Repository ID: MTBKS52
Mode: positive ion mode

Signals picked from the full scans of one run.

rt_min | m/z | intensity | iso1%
2.26 | 141.963 | 3.8e1 | -
2.27 | 151.101 | 2.0e1 | -
2.27 | 206.106 | 1.9e1 | -
2.27 | 132.105 | 1.5e1 | -
2.27 | 375.187 | 1.0e1 | -
2.27 | 112.968 | 8.1e0 | -
2.27 | 178.112 | 8.1e0 | -
2.27 | 120.086 | 8.1e0 | -
2.27 | 284.172 | 7.1e0 | -
2.27 | 318.171 | 7.1e0 | -
2.27 | 489.253 | 3.3e1 | -
2.29 | 297.975 | 7.1e0 | -
2.30 | 130.969 | 3.5e1 | -
2.33 | 189.125 | 5.2e1 | -
2.33 | 388.228 | 3.7e1 | -
2.33 | 334.164 | 9.1e0 | -
2.33 | 286.146 | 5.0e1 | -
2.33 | 141.959 | 4.1e1 | -
2.35 | 143.962 | 1.0e1 | -
2.35 | 275.109 | 9.1e0 | -
2.35 | 554.472 | 9.1e0 | -
2.36 | 374.110 | 4.3e1 | -
2.36 | 120.083 | 8.1e0 | -
2.37 | 139.995 | 8.5e0 | -
2.37 | 156.969 | 6.1e0 | -
2.38 | 128.955 | 3.0e1 | -
2.41 | 128.952 | 2.8e1 | -
2.41 | 215.140 | 2.8e1 | -
2.42 | 328.201 | 3.2e1 | -
2.42 | 121.085 | 2.4e1 | -
2.42 | 114.975 | 8.4e0 | -
2.43 | 121.088 | 2.0e1 | -
2.44 | 110.021 | 6.4e0 | -
2.45 | 138.054 | 2.2e1 | -
2.45 | 151.043 | 1.1e1 | -
2.46 | 111.021 | 1.4e1 | -
2.46 | 173.125 | 7.1e0 | -
2.47 | 245.088 | 9.1e0 | -
2.49 | 380.181 | 6.1e0 | -
2.50 | 189.959 | 2.6e1 | -
2.50 | 680.109 | 9.1e0 | -
2.51 | 390.206 | 1.4e1 | -
2.52 | 376.173 | 1.8e1 | -
2.53 | 107.051 | 2.7e1 | -
2.53 | 462.232 | 2.4e1 | -
2.54 | 135.104 | 1.4e1 | -
2.55 | 534.220 | 4.2e1 | -
2.55 | 745.381 | 3.9e1 | -
2.55 | 132.059 | 1.2e1 | -
2.55 | 168.099 | 1.9e1 | -
2.56 | 188.041 | 2.1e1 | -
2.57 | 746.365 | 1.4e1 | -
2.58 | 179.072 | 5.1e1 | -
2.58 | 138.063 | 1.8e1 | -
2.58 | 201.125 | 8.1e0 | -
2.59 | 344.087 | 2.8e1 | -
2.59 | 272.165 | 8.1e0 | -
2.59 | 145.929 | 6.1e0 | -
2.60 | 492.200 | 1.0e1 | -
2.61 | 130.972 | 3.0e1 | -
2.61 | 295.133 | 2.9e1 | -
2.62 | 215.138 | 1.6e1 | -
2.63 | 371.002 | 3.2e1 | -
2.64 | 155.036 | 4.9e1 | -
2.64 | 137.028 | 2.8e1 | -
2.64 | 117.104 | 9.7e0 | -
2.65 | 195.123 | 2.1e1 | -
2.66 | 382.180 | 4.3e1 | -
2.66 | 217.103 | 2.1e1 | -
2.66 | 389.195 | 9.1e0 | -
2.66 | 102.093 | 6.1e0 | -
2.67 | 123.048 | 2.6e1 | -
2.67 | 391.213 | 1.9e1 | -
2.68 | 115.967 | 7.8e0 | -
2.68 | 130.002 | 6.5e0 | -
2.70 | 111.022 | 2.0e1 | -
2.71 | 304.186 | 1.8e1 | -
2.71 | 145.932 | 1.0e1 | -
2.71 | 404.149 | 2.6e1 | -
2.72 | 290.170 | 2.4e1 | -
2.73 | 130.969 | 3.8e1 | -
2.73 | 331.199 | 2.3e1 | -
2.75 | 360.222 | 2.0e1 | -
2.75 | 186.959 | 1.9e1 | -
2.76 | 117.939 | 7.1e0 | -
2.76 | 116.075 | 1.1e1 | -
2.77 | 308.091 | 2.8e1 | -
2.77 | 231.972 | 1.6e1 | -
2.78 | 243.143 | 3.6e1 | -
2.80 | 128.955 | 3.4e1 | -
2.80 | 120.082 | 1.8e1 | -
2.81 | 223.115 | 2.2e1 | -
2.81 | 115.967 | 8.8e0 | -
2.82 | 488.284 | 7.1e0 | -
2.82 | 141.963 | 3.9e1 | -
2.83 | 114.971 | 9.1e0 | -
2.83 | 102.093 | 7.9e0 | -
2.84 | 159.031 | 4.8e1 | -
2.84 | 132.102 | 3.4e1 | -
2.85 | 221.065 | 8.1e0 | -
2.88 | 113.967 | 5.1e1 | -
2.88 | 235.147 | 3.1e1 | -
2.88 | 599.189 | 1.0e1 | -
2.89 | 288.207 | 1.5e1 | -
2.90 | 229.156 | 2.7e1 | -
2.90 | 130.009 | 8.1e0 | -
2.91 | 120.081 | 6.8e0 | -
2.93 | 335.121 | 5.0e1 | -
2.93 | 135.107 | 3.9e1 | -
2.93 | 470.141 | 1.8e1 | -
2.93 | 111.019 | 1.6e1 | -
2.94 | 389.239 | 1.7e1 | -
2.94 | 159.967 | 6.1e0 | -
2.95 | 213.163 | 1.6e1 | -
2.95 | 186.962 | 1.5e1 | -
2.95 | 116.072 | 1.4e1 | -
2.95 | 115.965 | 1.1e1 | -
2.96 | 111.024 | 1.8e1 | -
2.97 | 112.019 | 7.1e0 | -
2.97 | 617.285 | 6.1e0 | -
3.02 | 229.163 | 2.5e1 | -
3.04 | 299.102 | 2.5e1 | -
3.05 | 206.048 | 2.4e1 | -
3.06 | 916.228 | 1.1e1 | -
3.06 | 289.121 | 1.0e1 | -
3.07 | 114.973 | 1.5e1 | -
3.08 | 169.054 | 9.1e0 | -
3.09 | 116.073 | 1.6e1 | -
3.09 | 295.170 | 2.3e1 | -
3.09 | 110.018 | 7.1e0 | -
3.09 | 156.974 | 6.1e0 | -
3.10 | 158.008 | 1.6e1 | -
3.11 | 230.165 | 1.9e1 | -
3.11 | 157.086 | 1.4e1 | -
3.14 | 130.969 | 4.2e1 | -
3.14 | 111.023 | 1.4e1 | -
3.16 | 112.962 | 9.1e0 | -
3.18 | 141.963 | 3.9e1 | -
3.18 | 209.100 | 1.9e1 | -
3.18 | 111.989 | 1.4e1 | -
3.19 | 326.208 | 7.9e0 | -
3.20 | 303.152 | 2.2e1 | -
3.22 | 295.168 | 4.4e1 | -
3.22 | 787.185 | 3.1e1 | -
3.22 | 376.178 | 2.8e1 | -
3.22 | 165.056 | 2.1e1 | -
3.23 | 201.998 | 7.0e0 | -
3.24 | 111.023 | 2.1e1 | -
3.26 | 758.175 | 1.0e1 | -
3.26 | 112.013 | 1.4e1 | -
3.26 | 111.982 | 9.1e0 | -
3.27 | 111.018 | 2.0e1 | -
3.28 | 743.208 | 1.9e1 | -
3.29 | 130.969 | 3.9e1 | -
3.29 | 114.972 | 1.0e1 | -
3.29 | 154.999 | 7.7e0 | -
3.30 | 175.113 | 7.1e0 | -
3.31 | 295.127 | 3.2e1 | -
3.31 | 171.066 | 4.4e1 | -
3.32 | 141.965 | 2.9e1 | -
3.33 | 728.206 | 8.1e0 | -
3.34 | 558.318 | 1.4e1 | -
3.36 | 417.256 | 1.3e1 | -
3.36 | 115.968 | 8.1e0 | -
3.37 | 563.158 | 1.1e1 | -
3.38 | 661.098 | 1.4e1 | -
3.38 | 102.090 | 7.8e0 | -
3.40 | 141.965 | 2.9e1 | -
3.40 | 551.918 | 2.5e1 | 91
3.41 | 145.930 | 1.3e1 | -
3.42 | 128.954 | 3.3e1 | -
3.42 | 158.009 | 1.3e1 | -
3.42 | 147.046 | 3.6e1 | -
3.43 | 141.962 | 3.3e1 | -
3.46 | 197.083 | 1.7e1 | -
3.46 | 110.023 | 8.1e0 | -
3.46 | 613.128 | 7.1e0 | -
3.47 | 788.226 | 2.6e1 | -
3.47 | 197.089 | 1.4e1 | -
3.47 | 381.129 | 7.1e0 | -
3.48 | 154.995 | 1.2e1 | -
3.49 | 374.234 | 4.8e1 | -
3.51 | 393.221 | 8.1e0 | -
3.52 | 259.107 | 2.3e1 | -
3.54 | 379.076 | 2.1e1 | -
3.55 | 117.093 | 5.2e1 | -
3.55 | 127.077 | 4.3e1 | -
3.55 | 186.963 | 2.1e1 | -
3.55 | 111.981 | 8.1e0 | -
3.56 | 112.021 | 1.0e1 | -
3.58 | 141.958 | 2.3e1 | -
3.58 | 377.180 | 2.0e1 | -
3.59 | 683.073 | 1.1e1 | -
3.59 | 634.064 | 3.7e1 | -
3.60 | 603.139 | 3.5e1 | -
3.60 | 611.116 | 1.9e1 | -
3.60 | 607.119 | 1.2e1 | -
3.61 | 583.676 | 2.8e1 | -
3.62 | 580.560 | 1.7e1 | -
3.63 | 653.090 | 6.1e0 | -
